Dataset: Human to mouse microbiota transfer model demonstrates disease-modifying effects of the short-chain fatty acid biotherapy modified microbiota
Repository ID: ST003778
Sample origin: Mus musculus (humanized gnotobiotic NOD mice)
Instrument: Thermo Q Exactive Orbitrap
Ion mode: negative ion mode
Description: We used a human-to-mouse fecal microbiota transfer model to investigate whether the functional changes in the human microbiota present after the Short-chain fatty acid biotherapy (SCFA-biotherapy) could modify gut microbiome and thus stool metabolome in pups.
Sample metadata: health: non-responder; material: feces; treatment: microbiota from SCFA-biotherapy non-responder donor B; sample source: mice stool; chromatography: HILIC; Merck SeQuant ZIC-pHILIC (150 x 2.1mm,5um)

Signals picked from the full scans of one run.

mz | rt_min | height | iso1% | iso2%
254.059 | 15.71 | 2.8e5 | - | -
117.000 | 15.71 | 2.7e5 | - | -
222.077 | 15.72 | 3.5e5 | - | -
471.084 | 15.72 | 2.6e5 | - | -
443.178 | 15.74 | 1.3e6 | 27 | -
404.130 | 15.74 | 2.5e5 | - | -
322.114 | 15.75 | 7.2e5 | - | -
346.055 | 15.75 | 4.7e5 | - | -
389.125 | 15.75 | 3.3e5 | - | -
229.083 | 15.75 | 3.2e5 | - | -
194.990 | 15.75 | 2.7e5 | - | -
358.162 | 15.77 | 2.1e6 | 18 | -
210.052 | 15.77 | 3.7e5 | - | -
313.140 | 15.78 | 1.2e6 | - | -
251.056 | 15.78 | 6.3e5 | - | -
154.998 | 15.78 | 6.0e5 | - | -
460.204 | 15.78 | 2.6e5 | - | -
305.088 | 15.80 | 2.1e6 | 16 | -
223.028 | 15.80 | 1.1e6 | - | -
111.009 | 15.80 | 1.1e6 | - | -
369.166 | 15.80 | 7.7e5 | 24 | -
468.149 | 15.80 | 5.5e5 | 27 | -
117.003 | 15.80 | 4.0e5 | - | -
259.082 | 15.80 | 3.5e5 | - | -
495.169 | 15.80 | 2.8e5 | - | -
343.087 | 15.81 | 3.6e5 | - | -
196.070 | 15.83 | 6.4e5 | - | -
154.051 | 15.83 | 5.7e5 | - | -
232.046 | 15.83 | 3.7e5 | - | -
365.099 | 15.83 | 3.2e5 | 41 | -
255.072 | 15.83 | 2.7e5 | - | -
316.134 | 15.83 | 2.6e5 | - | -
205.035 | 15.83 | 2.5e5 | - | -
233.078 | 15.84 | 1.2e6 | - | -
210.992 | 15.84 | 1.0e6 | - | -
163.040 | 15.84 | 5.0e5 | - | -
266.088 | 15.84 | 5.0e5 | - | -
181.050 | 15.84 | 3.7e5 | - | -
315.071 | 15.86 | 3.6e5 | - | -
315.131 | 15.88 | 1.7e6 | - | -
